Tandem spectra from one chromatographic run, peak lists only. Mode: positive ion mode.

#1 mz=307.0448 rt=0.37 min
dominant: 122.0714, 144.0479, 164.0828. intermediate: 175.0020. minor: 123.0745, 126.0391, 127.0374, 137.0599, 145.0533, 164.0552, 174.0386, 307.0462.

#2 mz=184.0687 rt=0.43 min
dominant: 148.0391. intermediate: 98.9848, 120.0474, 125.0004, 150.0559. minor: 91.0534, 94.0625, 95.0491, 122.0614, 136.0759, 138.0556, 149.0409, 166.0514, 167.0462.

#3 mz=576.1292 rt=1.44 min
dominant: 236.0232, 254.0344, 397.0720, 415.0810. intermediate: 105.0342, 174.0223, 192.0330, 210.0452, 218.0130, 228.0578, 237.0265, 272.0441, 309.0910, 327.1021, 345.1135, 371.0938, 398.0757, 416.0856.

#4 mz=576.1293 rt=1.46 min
dominant: 218.0138, 236.0230, 254.0337, 397.0713, 415.0815. intermediate: 174.0228, 192.0351, 210.0434, 228.0545, 255.0355, 272.0450, 327.1033, 345.1107, 398.0742, 416.0853. minor: 105.0342, 180.0638, 371.0911.

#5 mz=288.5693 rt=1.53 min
dominant: 105.0335, 192.0327, 210.0444. intermediate: 106.0371, 163.0078, 174.0236, 180.0351, 201.0541, 228.0567, 236.0229, 254.0322. minor: 115.0554, 135.0422, 144.0142, 181.0186, 211.0473, 214.0403, 218.0123.

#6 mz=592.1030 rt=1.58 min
dominant: 325.0634. intermediate: 326.0669, 343.0753. minor: 118.0651, 208.0059, 268.0423, 286.0532, 310.0427, 323.0681, 324.0598, 327.0642, 328.0489, 340.0539, 341.0605, 356.0204, 369.0513, 413.0469, 414.0457.

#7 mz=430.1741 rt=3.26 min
dominant: 159.0918. intermediate: 144.0797, 187.0870, 245.0942. minor: 130.0654, 132.0785, 141.0657, 160.0936, 165.0925, 169.0598, 170.0583, 216.1144, 246.0937, 327.1439, 395.4115.

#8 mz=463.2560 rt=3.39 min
dominant: 279.1337. intermediate: 157.1336, 280.1379. minor: 70.0664, 86.0969, 136.0751, 182.0839, 185.1303.

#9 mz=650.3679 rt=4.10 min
dominant: 136.0766, 278.1148. intermediate: 226.1184, 233.0940, 244.1664, 250.1209, 261.0862, 279.1127, 339.2034, 462.2832, 468.2454, 469.2526, 581.3304. minor: 343.2306, 377.1821, 440.2498, 462.7862, 582.3288.

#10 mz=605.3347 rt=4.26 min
dominant: 216.0983, 287.1365. intermediate: 188.1044, 233.1298, 261.1242. minor: 129.0672, 171.0783, 172.0710, 217.1016, 242.1139, 259.1396, 269.1218, 288.1382, 355.1938, 360.1931, 405.7303, 434.2345, 499.2698.

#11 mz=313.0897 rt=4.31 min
dominant: 156.0117, 156.0775. intermediate: 92.0497, 108.0448, 154.0627, 159.0663, 245.1027, 311.0816, 313.0883. minor: 99.0461, 127.0505, 141.0527, 155.0689, 157.0786, 173.0582, 218.0235, 230.0794, 246.1051.

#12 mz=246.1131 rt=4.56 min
dominant: 190.0862, 218.0799. intermediate: 191.0917. minor: 148.0763, 219.0879.

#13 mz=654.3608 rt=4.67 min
dominant: 120.0807, 219.1501, 247.1447. intermediate: 175.1193, 217.1339, 220.1522, 227.1043, 245.1269, 248.1460, 324.1783, 326.1718, 346.2130, 446.2387, 446.7453, 647.3532, 648.3544. minor: 421.2578, 630.3257.

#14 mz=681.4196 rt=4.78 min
dominant: 169.1349, 183.1507, 197.1299, 211.1458, 441.3077. intermediate: 217.1326, 245.1308, 324.2282, 342.1805, 342.2411, 455.2669, 568.3524, 616.3698, 622.0309, 681.4166. minor: 231.1686, 442.3101, 496.8145.

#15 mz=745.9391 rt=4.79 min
dominant: 169.1346, 229.1557, 338.1344, 409.2102, 437.2032. intermediate: 70.0655, 155.0831, 183.1502, 197.1279, 211.1448, 230.1607, 339.1407, 438.2101, 441.3070, 550.2890, 624.8809, 625.3835, 686.4014.

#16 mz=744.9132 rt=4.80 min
dominant: 169.1344, 229.1552, 338.1360, 409.2098, 437.2034. intermediate: 197.1295, 230.1586, 410.2151, 438.2060, 550.2900, 624.8744, 625.3773, 686.3943. minor: 70.0662, 170.1374, 310.2150, 339.1373, 367.2343.

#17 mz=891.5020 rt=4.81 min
dominant: 136.0760, 181.0982, 292.1305, 342.2402, 421.1722, 891.5012. intermediate: 169.1337, 183.1514, 211.1443, 258.1094, 275.1036, 293.1317, 343.2432, 422.1761, 617.2923, 681.4192, 681.9214, 730.3770.

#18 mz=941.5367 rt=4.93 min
dominant: 136.0759, 292.1302, 421.1730, 941.5352. intermediate: 169.1349, 181.0981, 183.1519, 197.1296, 211.1446, 231.1710, 422.1777, 441.3069, 730.3751, 730.9510, 731.3805, 731.4524, 825.9515, 826.4521.

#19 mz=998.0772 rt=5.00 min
dominant: 258.1094, 405.2139, 534.2561, 998.0762. intermediate: 101.0723, 136.0761, 249.1599, 277.1548, 292.1306, 406.2141, 421.1729, 441.3077, 535.2582, 730.3763, 730.9533, 731.4525, 843.4606, 882.4932.

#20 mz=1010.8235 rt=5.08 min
dominant: 136.0756, 169.1341, 197.1292, 229.1551, 310.2130, 624.8761, 625.3785, 882.5203, 939.5414, 940.5427. intermediate: 213.1605, 258.1091, 292.1301, 421.1703, 625.8786, 883.5207, 931.1846, 931.5175.

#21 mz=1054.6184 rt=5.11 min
dominant: 292.1297, 421.1723, 441.3098, 647.3406, 1054.6189. intermediate: 136.0765, 199.1819, 227.1754, 231.1717, 258.1104, 390.2383, 407.2669, 518.2973, 534.2563, 619.3480, 648.3449, 843.4652, 956.5416.

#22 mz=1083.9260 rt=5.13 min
dominant: 229.1554, 519.2647, 604.3163, 604.8177, 624.8773, 625.3783, 677.8502, 678.3532, 734.3928, 734.8936, 790.9333, 791.4348, 882.5195, 939.5412, 940.5447, 1001.0140, 1001.5159. intermediate: 686.4003.

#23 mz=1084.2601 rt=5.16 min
dominant: 229.1546, 519.2601, 604.3168, 604.8150, 624.8796, 625.3742, 677.8487, 678.3533, 734.3918, 734.8983, 790.9307, 791.4329, 882.5223, 939.5429, 940.5442, 1001.0131, 1001.5193. intermediate: 421.1752.

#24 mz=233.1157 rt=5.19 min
dominant: 204.1031. intermediate: 175.0986, 176.1075, 189.0797, 205.1051. minor: 133.0882, 134.0983, 135.1050, 146.0979, 148.1111, 158.0967, 160.0746, 161.0842, 162.0918, 174.0927, 190.0826, 202.0851, 203.0941.

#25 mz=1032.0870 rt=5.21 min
dominant: 136.0768, 169.1345, 197.1295, 258.1091, 292.1300, 310.2130, 342.2381, 421.1732, 681.4164, 681.9205, 995.6054. intermediate: 120.0809, 185.1660, 213.1605, 682.4200, 921.8375, 922.1744, 996.6082.

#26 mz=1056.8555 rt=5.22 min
dominant: 120.0813, 136.0765, 169.1344, 185.1650, 197.1289, 213.1611, 231.1715, 258.1097, 292.1297, 310.2131, 421.1724, 441.3069, 615.8721, 730.9507, 731.4532, 921.5097, 921.8375, 922.1766.

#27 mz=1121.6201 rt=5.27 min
dominant: 197.1280, 342.2387, 519.2624, 604.3143, 604.8174, 677.8499, 678.3504, 681.4168, 681.9188, 734.3932, 734.8942, 790.9336, 791.4333, 995.5970, 1001.0157, 1001.5185, 1052.6270, 1053.6274.

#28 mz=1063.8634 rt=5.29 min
dominant: 136.0760, 169.1341, 185.1658, 197.1293, 213.1603, 231.1712, 258.1093, 292.1294, 310.2145, 421.1731, 441.3075, 730.9533, 731.4539, 931.1852, 931.5159. intermediate: 86.0968, 120.0808, 930.8486.

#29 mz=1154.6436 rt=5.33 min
dominant: 441.3062, 519.2650, 604.3163, 604.8176, 677.8510, 678.3553, 730.9533, 731.4563, 734.3923, 734.8907, 790.9313, 791.4374, 1001.0186, 1001.5169, 1002.0195, 1151.6953, 1152.6927. intermediate: 592.7986.

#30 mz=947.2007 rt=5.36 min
dominant: 311.1722, 339.1669, 452.2508, 726.9006, 727.3981. intermediate: 86.0972, 244.1655, 424.2567, 440.2482, 453.2558, 523.2895, 541.2962, 727.9012, 728.4015, 836.4900, 870.4764, 935.5565, 936.5616.

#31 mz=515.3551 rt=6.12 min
dominant: 269.1730. intermediate: 266.1647, 270.1758. minor: 112.0293, 131.0000, 189.0958, 198.1014, 223.0497, 267.1685, 271.1775, 303.1485, 321.1586.

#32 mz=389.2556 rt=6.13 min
dominant: 112.0293, 131.0031, 149.0129, 189.0971, 223.0489, 247.1223, 266.1639, 303.1485, 321.1586. intermediate: 95.0865, 112.9918, 155.1432, 167.0215, 198.1006, 229.1151, 229.1821, 265.1311. minor: 304.1547.

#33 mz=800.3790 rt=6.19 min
dominant: 335.2587, 554.2898. intermediate: 152.0719, 336.2630, 536.2703, 555.2870, 584.3010, 800.3785. minor: 134.0613, 140.0726, 206.1027, 220.0386, 294.0703, 350.1447, 537.2870, 566.2835, 585.3129, 602.3136.

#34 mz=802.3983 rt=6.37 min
dominant: 337.2742. intermediate: 220.0366, 338.2782, 556.3035. minor: 152.0698, 221.0412, 250.0476, 268.0573, 286.0708, 339.2812, 430.1129, 437.1937, 448.1226, 466.1339, 557.3099, 586.3200, 604.3281, 802.3987.

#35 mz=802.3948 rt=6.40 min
dominant: 337.2746. intermediate: 220.0381, 338.2793, 556.3037. minor: 104.1078, 250.0496, 268.0615, 339.2679, 430.1056, 431.2232, 437.1946, 466.1319, 490.2985, 491.2930, 557.3101, 586.3075, 604.3245, 802.3900.

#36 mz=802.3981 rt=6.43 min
dominant: 337.2745, 556.3036. intermediate: 152.0713, 220.0377, 338.2779, 538.2932, 557.3069, 586.3127, 604.3242, 802.3965. minor: 122.0602, 140.0708, 188.0921, 294.0737, 478.2930, 558.3109, 587.3162, 766.3763.

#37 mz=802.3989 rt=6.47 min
dominant: 337.2746, 556.3029. intermediate: 140.0706, 152.0716, 220.0376, 338.2773, 538.2912, 557.3069, 586.3121, 802.3984. minor: 122.0608, 188.0935, 478.2929, 539.2946, 558.3082, 587.3146, 604.3265, 766.3745.

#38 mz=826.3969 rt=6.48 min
dominant: 361.2744, 580.3036. intermediate: 140.0711, 152.0716, 362.2776, 390.1381, 562.2952, 581.3081, 610.3091, 824.3815, 826.3932. minor: 122.0610, 170.0805, 188.0904, 220.0388, 582.3093, 611.3156, 628.3239.

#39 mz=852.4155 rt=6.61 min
dominant: 387.2898, 606.3186. intermediate: 152.0712, 388.2931, 437.1949, 588.3116, 607.3216, 636.3284, 654.3397. minor: 140.0708, 188.0919, 220.0374, 294.0722, 528.3121, 608.3182, 637.3369, 816.3946, 852.4100.

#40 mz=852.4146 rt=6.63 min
dominant: 387.2912, 437.1934, 606.3208. intermediate: 140.0700, 220.0393, 294.0758, 388.2948, 389.2709, 438.2007, 588.3057, 607.3215, 636.3307, 849.3843. minor: 152.0713, 337.2766, 608.3235, 654.3376, 852.4232.

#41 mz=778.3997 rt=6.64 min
dominant: 313.2746, 532.3071. intermediate: 152.0696, 314.2796, 407.1848, 437.1983, 514.2925, 533.3094, 562.3165, 580.3295. minor: 140.0739, 188.0935, 220.0389, 436.2821, 515.3001, 534.3182, 742.3818, 778.4028.

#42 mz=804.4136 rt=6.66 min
dominant: 339.2905. intermediate: 220.0376, 340.2937, 558.3204. minor: 152.0703, 221.0410, 250.0484, 268.0593, 286.0690, 341.2961, 430.1121, 448.1204, 466.1327, 559.3256, 588.3278, 606.3448, 768.3967, 804.4097.

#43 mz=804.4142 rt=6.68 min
dominant: 339.2906. intermediate: 220.0379, 340.2936, 558.3212. minor: 152.0714, 221.0394, 250.0486, 265.2549, 268.0587, 286.0694, 341.2943, 430.1099, 448.1237, 466.1311, 559.3228, 588.3347, 786.4004, 804.4150.

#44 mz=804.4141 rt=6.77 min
dominant: 339.2900, 558.3195. intermediate: 152.0710, 340.2938, 540.3083, 559.3228, 588.3289, 606.3385. minor: 122.0602, 140.0708, 188.0927, 220.0374, 294.0756, 541.3124, 560.3241, 589.3347, 768.3914, 804.4141.

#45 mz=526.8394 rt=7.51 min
dominant: 184.0744. intermediate: 89.0608, 121.0655, 133.0867, 165.0910, 177.1126, 247.2060, 291.2312, 407.2054, 451.2310. minor: 124.0815, 144.0770, 147.0813, 166.0912, 185.0755, 248.2092, 341.3033, 495.2594.

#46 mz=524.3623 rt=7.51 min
dominant: 184.0738. intermediate: 89.0607, 121.0651, 133.0858, 247.2064, 291.2320, 341.3085. minor: 124.0816, 124.9968, 147.0822, 149.0951, 165.0924, 166.0928, 177.1110, 185.0757, 407.2059, 451.2299, 495.2598.

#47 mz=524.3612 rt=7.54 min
dominant: 184.0726. intermediate: 89.0615, 133.0854, 247.2058, 291.2325. minor: 86.0956, 121.0648, 124.0811, 147.0790, 163.1115, 166.0915, 177.1134, 185.0770, 221.1421, 341.2988, 407.1998, 451.2297, 495.2506.

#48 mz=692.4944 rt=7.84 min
dominant: 133.0854, 184.0726, 261.2219, 305.2477. intermediate: 165.0905, 177.1142, 209.1133, 262.2209, 306.2453, 675.4698, 676.4768, 692.4891. minor: 221.1357, 287.2365, 535.3041.

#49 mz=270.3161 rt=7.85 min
dominant: 270.3162. intermediate: 85.1010.

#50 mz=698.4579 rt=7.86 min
dominant: 184.0740, 698.4538. intermediate: 270.3184, 664.4510. minor: 185.0802, 222.0897, 665.4604.

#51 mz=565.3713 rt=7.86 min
dominant: 565.3705. intermediate: 184.0738. minor: 270.3141.

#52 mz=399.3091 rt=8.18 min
dominant: 399.3090. intermediate: 175.0146, 231.0783. minor: 176.0188, 232.0779.

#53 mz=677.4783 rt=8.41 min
dominant: 677.4794. intermediate: 184.0738. minor: 353.2697.

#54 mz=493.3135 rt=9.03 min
dominant: 493.3128. intermediate: 155.1441, 195.0987, 299.2225, 383.2769, 405.2630. minor: 242.2868, 321.1680.

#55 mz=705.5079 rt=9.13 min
dominant: 705.5102. intermediate: 184.0744. minor: 605.5500, 606.5463, 644.0079.

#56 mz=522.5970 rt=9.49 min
dominant: 522.5965. minor: 155.1393, 184.0739, 405.2562, 520.5789.

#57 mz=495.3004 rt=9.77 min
dominant: 494.5664, 495.3019. intermediate: 495.5689.

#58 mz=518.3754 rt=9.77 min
dominant: 361.1927, 417.2555. intermediate: 305.1278, 362.1960, 418.2605, 473.3164. minor: 184.0706, 306.1369, 363.1982, 419.2643, 474.3119, 475.3163.

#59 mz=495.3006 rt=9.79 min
dominant: 495.3006. intermediate: 492.5522.

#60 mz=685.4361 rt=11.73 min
dominant: 685.4349. minor: 683.4330.

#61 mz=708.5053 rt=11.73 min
dominant: 495.2657, 551.3281, 607.3900, 663.4536, 664.4536. intermediate: 439.2012, 496.2713, 552.3301, 608.3939. minor: 440.2050, 497.2767, 553.3290, 609.3934, 665.4610.

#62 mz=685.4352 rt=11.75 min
dominant: 685.4349. minor: 683.4359.

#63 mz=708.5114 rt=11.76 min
dominant: 495.2657, 551.3284, 607.3909, 663.4532, 664.4556. intermediate: 439.2019, 496.2693, 552.3317, 608.3946. minor: 440.2104, 497.2715, 551.2216, 553.3350, 609.3971, 610.4178, 663.3242, 665.4595, 666.4584.

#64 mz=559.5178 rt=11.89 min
dominant: 559.5171. minor: 557.4408.

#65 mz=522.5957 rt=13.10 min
dominant: 522.5958. intermediate: 184.0730. minor: 158.9658, 270.3152, 520.5873.

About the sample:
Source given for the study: food metagenome
Mass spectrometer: maXis
Material: beverage
Method: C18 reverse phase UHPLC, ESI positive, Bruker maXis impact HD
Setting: solid material, frozen
Food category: beverage_nonalcoholic
Extract: ethanol-water (19:1)
Study: GFOP - Food - Beverage - Data set 1
Repository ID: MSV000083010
